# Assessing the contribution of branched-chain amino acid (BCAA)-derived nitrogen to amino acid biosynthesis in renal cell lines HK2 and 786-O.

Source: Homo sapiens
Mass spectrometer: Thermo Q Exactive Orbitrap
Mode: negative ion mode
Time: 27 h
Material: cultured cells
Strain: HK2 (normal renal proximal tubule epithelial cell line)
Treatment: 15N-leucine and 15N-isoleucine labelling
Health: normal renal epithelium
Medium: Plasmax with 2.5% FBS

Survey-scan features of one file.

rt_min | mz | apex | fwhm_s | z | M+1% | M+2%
12.48 | 175.035 | 5.0e5 | 10 | - | - | -
12.48 | 132.030 | 3.0e5 | 9 | - | - | -
12.48 | 273.012 | 9.7e4 | 6 | - | - | -
12.48 | 176.889 | 9.6e4 | 6 | - | - | -
12.48 | 133.027 | 8.4e4 | 9 | - | - | -
12.48 | 364.943 | 8.1e4 | 16 | - | - | -
12.48 | 196.928 | 8.0e4 | 35 | - | - | -
12.51 | 96.979 | 6.1e5 | 20 | - | - | -
12.51 | 194.974 | 2.3e5 | 9 | - | - | -
12.51 | 194.921 | 1.7e5 | 13 | - | - | -
12.51 | 176.960 | 1.1e5 | 24 | - | - | -
12.51 | 135.945 | 1.0e5 | 40 | - | - | -
12.51 | 176.950 | 7.9e4 | 18 | - | - | -
12.51 | 256.236 | 6.1e4 | 14 | - | - | -
12.51 | 94.992 | 5.8e4 | 9 | - | - | -
12.53 | 118.951 | 1.1e6 | 31 | - | - | -
12.53 | 157.086 | 1.7e5 | 306 | - | - | -
12.53 | 211.133 | 9.3e4 | 27 | - | - | -
12.53 | 88.048 | 9.3e4 | 39 | - | - | -
12.53 | 92.025 | 7.0e4 | 10 | - | - | -
12.53 | 105.055 | 6.1e4 | 18 | - | - | -
12.55 | 84.009 | 6.9e5 | 13 | - | - | -
12.55 | 532.840 | 2.9e5 | 59 | - | - | -
12.55 | 114.936 | 9.9e4 | 23 | - | - | -
12.55 | 346.055 | 7.8e4 | 13 | - | - | -
12.55 | 183.081 | 6.7e4 | 14 | - | - | -
12.55 | 89.037 | 6.6e4 | 9 | - | - | -
12.57 | 630.817 | 3.0e5 | 53 | - | - | -
12.57 | 111.020 | 1.4e5 | 384 | - | - | -
12.57 | 265.147 | 1.1e5 | 10 | - | - | -
12.57 | 219.164 | 9.6e4 | 43 | - | - | -
12.57 | 409.145 | 5.9e4 | 10 | - | - | -
12.59 | 168.981 | 4.5e5 | 14 | - | - | -
12.59 | 124.001 | 6.6e4 | 9 | - | - | -
12.59 | 222.764 | 6.6e4 | 31 | - | - | -
12.61 | 96.966 | 5.5e5 | 6 | - | - | -
12.61 | 96.972 | 4.5e5 | 11 | - | - | -
12.61 | 176.928 | 1.7e5 | 21 | - | - | -
12.61 | 149.009 | 1.7e5 | 14 | - | - | -
12.61 | 171.102 | 1.1e5 | 10 | - | - | -
12.61 | 135.970 | 1.0e5 | 10 | - | - | -
12.61 | 289.115 | 9.4e4 | 9 | - | - | -
12.61 | 184.001 | 9.3e4 | 14 | - | - | -
12.61 | 112.015 | 9.0e4 | 13 | - | - | -
12.61 | 548.805 | 7.2e4 | 16 | - | - | -
12.61 | 646.782 | 5.9e4 | 21 | - | - | -
12.63 | 194.955 | 2.1e5 | 18 | - | - | -
12.63 | 158.943 | 1.9e5 | 181 | - | - | -
12.63 | 205.159 | 1.4e5 | 281 | - | - | -
12.63 | 156.005 | 1.3e5 | 11 | - | - | -
12.63 | 403.555 | 1.1e5 | 5 | - | - | -
12.63 | 95.976 | 9.9e4 | 35 | - | - | -
12.63 | 212.889 | 8.1e4 | 26 | - | - | -
12.63 | 631.797 | 7.5e4 | 18 | - | - | -
12.65 | 536.067 | 2.3e5 | 10 | - | - | -
12.65 | 221.182 | 1.7e5 | 301 | - | - | -
12.65 | 654.761 | 1.2e5 | 5 | - | - | -
12.65 | 118.998 | 1.2e5 | 11 | - | - | -
12.65 | 271.999 | 9.2e4 | 11 | - | - | -
12.65 | 110.975 | 8.9e4 | 40 | - | - | -
12.65 | 362.050 | 8.8e4 | 6 | - | - | -
12.67 | 294.871 | 1.7e5 | 44 | - | - | -
12.67 | 96.943 | 8.9e4 | 11 | - | - | -
12.67 | 96.996 | 8.2e4 | 19 | - | - | -
12.67 | 729.775 | 6.1e4 | 8 | - | - | -
12.69 | 126.031 | 7.8e4 | 58 | - | - | -
12.69 | 312.890 | 7.7e4 | 19 | - | - | -
12.69 | 319.043 | 5.6e4 | 10 | - | - | -
12.71 | 112.985 | 8.1e4 | 16 | - | - | -
12.71 | 363.124 | 7.4e4 | 15 | - | - | -
12.71 | 680.786 | 6.6e4 | 9 | - | - | -
12.71 | 180.981 | 5.9e4 | 11 | - | - | -
12.71 | 169.123 | 5.6e4 | 14 | - | - | -
12.74 | 425.080 | 2.4e5 | 13 | - | - | -
12.74 | 113.060 | 8.0e4 | 11 | - | - | -
12.74 | 100.040 | 7.3e4 | 18 | - | - | -
12.76 | 219.185 | 8.0e4 | 16 | - | - | -
12.76 | 180.882 | 6.3e4 | 24 | - | - | -
12.78 | 259.022 | 6.5e5 | 11 | 1 | 11 | -
12.78 | 170.996 | 4.6e5 | 88 | - | - | -
12.78 | 198.898 | 2.4e5 | 51 | - | - | -
12.78 | 356.999 | 2.1e5 | 11 | - | - | -
12.78 | 356.989 | 1.2e5 | 5 | - | - | -
12.78 | 180.899 | 1.1e5 | 68 | - | - | -
12.80 | 98.956 | 8.4e5 | 29 | - | - | -
12.80 | 275.088 | 2.5e5 | 11 | - | - | -
12.80 | 80.965 | 1.7e5 | 14 | - | - | -
12.80 | 196.885 | 1.4e5 | 25 | - | - | -
12.80 | 196.940 | 9.9e4 | 24 | - | - | -
12.80 | 164.035 | 7.8e4 | 16 | - | - | -
12.80 | 276.085 | 6.0e4 | 13 | - | - | -
12.82 | 96.979 | 2.6e5 | 16 | - | - | -
12.82 | 196.903 | 1.2e5 | 50 | - | - | -
12.82 | 141.092 | 1.1e5 | 282 | - | - | -
12.82 | 117.055 | 1.0e5 | 23 | - | - | -
12.82 | 264.160 | 6.1e4 | 74 | - | - | -
12.84 | 176.889 | 1.2e5 | 36 | - | - | -
12.86 | 194.900 | 8.7e5 | 55 | - | - | -
12.86 | 138.970 | 8.2e5 | 6 | - | - | -
12.86 | 500.985 | 4.2e5 | 10 | 1 | 41 | 12
12.86 | 286.069 | 3.7e5 | 10 | 1 | 7 | -
12.86 | 402.046 | 3.1e5 | 8 | 1 | 25 | -
12.86 | 125.900 | 2.5e5 | 21 | - | - | -
12.86 | 325.065 | 1.1e5 | 9 | - | - | -
12.86 | 94.993 | 1.0e5 | 10 | - | - | -
12.86 | 169.065 | 9.4e4 | 43 | - | - | -
12.86 | 574.795 | 6.0e4 | 16 | - | - | -
12.86 | 461.026 | 5.7e4 | 9 | - | - | -
12.88 | 179.884 | 2.2e5 | 50 | 1 | 9 | -
12.88 | 456.845 | 1.2e5 | 21 | - | - | -
12.88 | 96.979 | 1.2e5 | 14 | - | - | -
12.88 | 489.075 | 8.6e4 | 11 | - | - | -
12.88 | 691.776 | 5.9e4 | 23 | - | - | -
12.90 | 403.007 | 1.8e5 | 11 | - | - | -
12.90 | 146.045 | 1.3e5 | 19 | - | - | -
12.90 | 200.986 | 1.2e5 | 48 | - | - | -
12.90 | 254.875 | 8.5e4 | 77 | - | - | -
12.90 | 742.065 | 8.0e4 | 14 | - | - | -
12.92 | 103.999 | 5.7e5 | 68 | - | - | -
12.92 | 434.863 | 2.4e5 | 67 | - | - | -
12.92 | 98.967 | 1.5e5 | 74 | - | - | -
12.92 | 576.803 | 9.0e4 | 34 | - | - | -
12.94 | 105.936 | 5.9e5 | 9 | - | - | -
12.94 | 198.893 | 4.5e5 | 57 | 1 | 10 | -
12.94 | 80.965 | 2.0e5 | 42 | - | - | -
12.94 | 674.779 | 8.5e4 | 9 | - | - | -
12.94 | 158.009 | 7.4e4 | 25 | - | - | -
12.94 | 212.834 | 7.2e4 | 16 | - | - | -
12.94 | 355.838 | 6.8e4 | 15 | - | - | -
12.97 | 336.886 | 2.2e5 | 91 | - | - | -
12.97 | 554.822 | 1.4e5 | 31 | - | - | -
12.97 | 219.186 | 7.8e4 | 10 | - | - | -
12.99 | 402.994 | 5.0e5 | 25 | - | - | -
12.99 | 289.067 | 2.1e5 | 9 | - | - | -
12.99 | 186.964 | 1.8e5 | 11 | - | - | -
12.99 | 652.799 | 1.6e5 | 29 | - | - | -
12.99 | 403.990 | 7.0e4 | 11 | - | - | -
12.99 | 117.928 | 6.0e4 | 19 | - | - | -
13.01 | 88.988 | 5.7e5 | 11 | - | - | -
13.01 | 282.962 | 4.0e5 | 18 | - | - | -
13.01 | 354.838 | 3.3e5 | 36 | - | - | -
13.01 | 236.023 | 2.0e5 | 10 | - | - | -
13.01 | 338.066 | 1.3e5 | 9 | - | - | -
13.01 | 223.028 | 8.1e4 | 53 | - | - | -
13.01 | 179.019 | 7.5e4 | 20 | - | - | -
13.01 | 213.185 | 6.8e4 | 16 | - | - | -
13.01 | 450.828 | 5.7e4 | 25 | - | - | -
13.03 | 480.981 | 1.2e5 | 18 | - | - | -
13.05 | 129.019 | 9.8e5 | 6 | - | - | -
13.05 | 111.008 | 3.0e5 | 6 | - | - | -
13.05 | 744.083 | 2.6e5 | 11 | 1 | 36 | -
13.05 | 125.900 | 1.9e5 | 10 | - | - | -
13.05 | 96.956 | 1.0e5 | 6 | - | - | -
13.07 | 371.537 | 4.8e5 | 11 | 2 | 37 | -
13.07 | 209.030 | 2.6e5 | 33 | - | - | -
13.07 | 196.866 | 1.6e5 | 10 | - | - | -
13.07 | 219.164 | 9.6e4 | 13 | - | - | -
13.07 | 296.819 | 7.1e4 | 21 | - | - | -
13.07 | 380.939 | 5.7e4 | 13 | - | - | -
13.09 | 114.056 | 2.7e5 | 18 | - | - | -
13.09 | 284.910 | 2.4e5 | 18 | 1 | 9 | -
13.09 | 94.993 | 1.1e5 | 19 | - | - | -
13.09 | 100.040 | 8.1e4 | 15 | - | - | -
13.09 | 99.925 | 7.6e4 | 8 | - | - | -
13.11 | 154.965 | 7.3e5 | 63 | - | - | -
13.11 | 196.932 | 1.9e5 | 48 | - | - | -
13.11 | 275.088 | 7.5e4 | 9 | - | - | -
13.11 | 133.087 | 7.3e4 | 40 | - | - | -
13.11 | 274.056 | 7.3e4 | 9 | - | - | -
13.11 | 243.017 | 6.5e4 | 6 | - | - | -
13.13 | 282.952 | 9.1e5 | 10 | - | - | -
13.13 | 85.029 | 5.3e5 | 10 | - | - | -
13.13 | 196.885 | 3.2e5 | 11 | - | - | -
13.13 | 588.074 | 2.9e5 | 11 | 1 | 20 | -
13.13 | 252.914 | 1.3e5 | 15 | - | - | -
13.13 | 216.919 | 1.1e5 | 13 | - | - | -
13.13 | 236.892 | 6.3e4 | 11 | - | - | -
13.13 | 149.060 | 6.2e4 | 29 | - | - | -
13.13 | 350.891 | 5.9e4 | 10 | - | - | -
13.15 | 194.927 | 9.1e5 | 9 | - | - | -
13.15 | 129.092 | 6.1e5 | 20 | - | - | -
13.15 | 254.903 | 4.0e5 | 10 | - | - | -
13.15 | 270.925 | 7.2e4 | 16 | - | - | -
13.15 | 314.895 | 7.0e4 | 15 | - | - | -
13.15 | 96.951 | 6.7e4 | 5 | - | - | -
13.17 | 174.937 | 4.2e5 | 13 | - | - | -
13.17 | 611.143 | 3.1e5 | 10 | 1 | 55 | 23
13.17 | 97.959 | 1.8e5 | 15 | - | - | -
13.17 | 118.942 | 1.7e5 | 13 | - | - | -
13.17 | 305.068 | 1.6e5 | 9 | 2 | 64 | -
13.17 | 176.926 | 1.2e5 | 9 | - | - | -
13.17 | 272.914 | 1.1e5 | 11 | - | - | -
13.20 | 264.942 | 8.9e5 | 8 | - | - | -
13.20 | 367.018 | 3.7e5 | 11 | - | - | -
13.20 | 261.072 | 2.0e5 | 11 | - | - | -
13.20 | 603.964 | 1.1e5 | 24 | - | - | -
13.22 | 266.900 | 3.2e5 | 11 | - | - | -
13.22 | 264.951 | 2.9e5 | 10 | - | - | -
13.22 | 528.954 | 2.8e5 | 42 | - | - | -
13.22 | 324.918 | 1.8e5 | 13 | - | - | -
